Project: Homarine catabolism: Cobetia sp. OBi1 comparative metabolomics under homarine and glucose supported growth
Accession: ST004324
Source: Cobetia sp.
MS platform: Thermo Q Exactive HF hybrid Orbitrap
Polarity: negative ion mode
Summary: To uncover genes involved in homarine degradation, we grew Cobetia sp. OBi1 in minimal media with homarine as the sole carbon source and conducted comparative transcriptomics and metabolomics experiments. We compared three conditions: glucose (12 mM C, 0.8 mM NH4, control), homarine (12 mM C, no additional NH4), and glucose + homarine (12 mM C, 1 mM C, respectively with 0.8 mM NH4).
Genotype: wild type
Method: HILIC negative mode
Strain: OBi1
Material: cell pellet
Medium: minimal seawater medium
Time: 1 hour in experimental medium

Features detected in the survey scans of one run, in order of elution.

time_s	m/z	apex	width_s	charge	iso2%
505	212.018	4.5e4	15	-	-
505	61.004	3.9e4	7	-	-
505	434.835	3.5e4	8	-	-
505	94.962	3.5e4	28	-	-
505	99.044	3.2e4	7	-	-
505	152.042	2.9e4	10	-	-
506	124.121	2.0e5	27	-	-
506	136.877	1.7e5	24	-	-
506	215.781	1.2e5	16	-	-
506	136.012	8.5e4	15	-	-
506	164.035	5.0e4	24	-	-
506	127.050	2.8e4	7	-	-
507	176.904	2.4e5	25	-	-
507	150.041	1.6e5	14	-	-
507	93.019	5.0e4	6	-	-
507	314.924	4.3e4	16	-	-
507	61.009	3.1e4	36	-	-
507	112.039	2.7e4	14	-	-
508	189.016	7.9e4	17	-	-
508	230.952	5.1e4	15	-	-
509	268.976	8.0e4	21	-	-
510	88.987	5.9e4	14	-	-
510	212.131	4.1e4	19	-	-
510	107.037	2.9e4	9	-	-
510	177.040	2.9e4	21	-	-
511	266.979	3.9e4	23	-	-
511	261.984	2.8e4	28	-	-
512	174.906	2.2e5	21	-	-
512	114.935	2.0e5	4	-	-
512	194.906	9.5e4	39	-	-
512	90.009	8.6e4	8	-	-
512	93.008	6.7e4	13	-	-
512	232.950	5.4e4	20	-	-
512	116.024	4.3e4	18	-	-
512	133.059	3.5e4	8	-	-
512	93.019	3.3e4	8	-	-
512	134.071	3.1e4	9	-	-
513	113.035	1.1e5	35	-	-
513	110.035	9.6e4	13	-	-
513	147.029	4.5e4	58	-	-
513	191.013	3.2e4	15	-	-
513	69.008	3.0e4	10	-	-
513	376.867	2.7e4	16	-	-
514	145.051	2.1e5	14	-	-
514	131.035	1.3e5	9	-	-
514	134.035	1.3e5	13	-	-
514	148.051	1.2e5	10	-	-
514	136.051	9.8e4	21	-	-
514	123.055	8.8e4	10	-	-
514	159.067	8.0e4	9	-	-
514	161.045	8.0e4	33	-	-
514	137.035	7.7e4	23	-	-
514	107.024	7.7e4	11	-	-
514	186.078	6.6e4	18	-	-
514	198.078	5.3e4	9	-	-
514	146.072	4.9e4	18	-	-
514	172.062	4.7e4	10	-	-
514	238.128	4.6e4	14	-	-
514	243.062	4.5e4	17	-	-
514	110.043	3.6e4	11	-	-
514	259.986	3.5e4	19	-	-
514	185.083	3.2e4	7	-	-
514	187.062	3.1e4	22	-	-
514	160.051	3.0e4	10	-	-
514	184.062	2.8e4	16	-	-
515	114.935	2.0e5	8	-	-
515	120.056	1.5e5	9	-	-
515	130.040	1.2e5	9	-	-
515	171.067	1.0e5	19	-	-
515	118.040	9.8e4	13	-	-
515	270.974	4.5e4	20	-	-
515	172.948	4.1e4	24	-	-
515	173.082	4.0e4	30	-	-
515	108.056	3.9e4	9	-	-
515	218.103	3.1e4	14	-	-
515	159.011	3.1e4	9	-	-
515	161.083	3.1e4	8	-	-
516	61.001	1.9e5	10	-	-
516	174.946	5.5e4	23	-	-
516	313.004	3.3e4	7	-	-
516	129.018	2.9e4	21	-	-
517	135.894	1.2e5	79	-	-
517	125.899	9.1e4	6	-	-
517	114.895	5.1e4	17	-	-
517	273.102	5.1e4	15	-	-
517	131.956	4.9e4	29	-	-
517	111.008	3.2e4	29	-	-
518	173.828	7.0e4	32	-	-
518	116.892	5.0e4	21	-	-
518	339.200	4.0e4	57	-	-
518	329.153	3.7e4	14	-	-
518	156.043	3.6e4	16	-	-
518	173.046	3.4e4	27	-	-
518	162.041	3.0e4	12	-	-
518	119.024	2.9e4	14	-	-
519	74.961	8.4e4	36	-	-
519	170.996	4.6e4	37	-	-
519	76.958	3.7e4	52	-	-
519	118.951	3.6e4	30	-	-
521	242.104	7.0e4	17	-	-
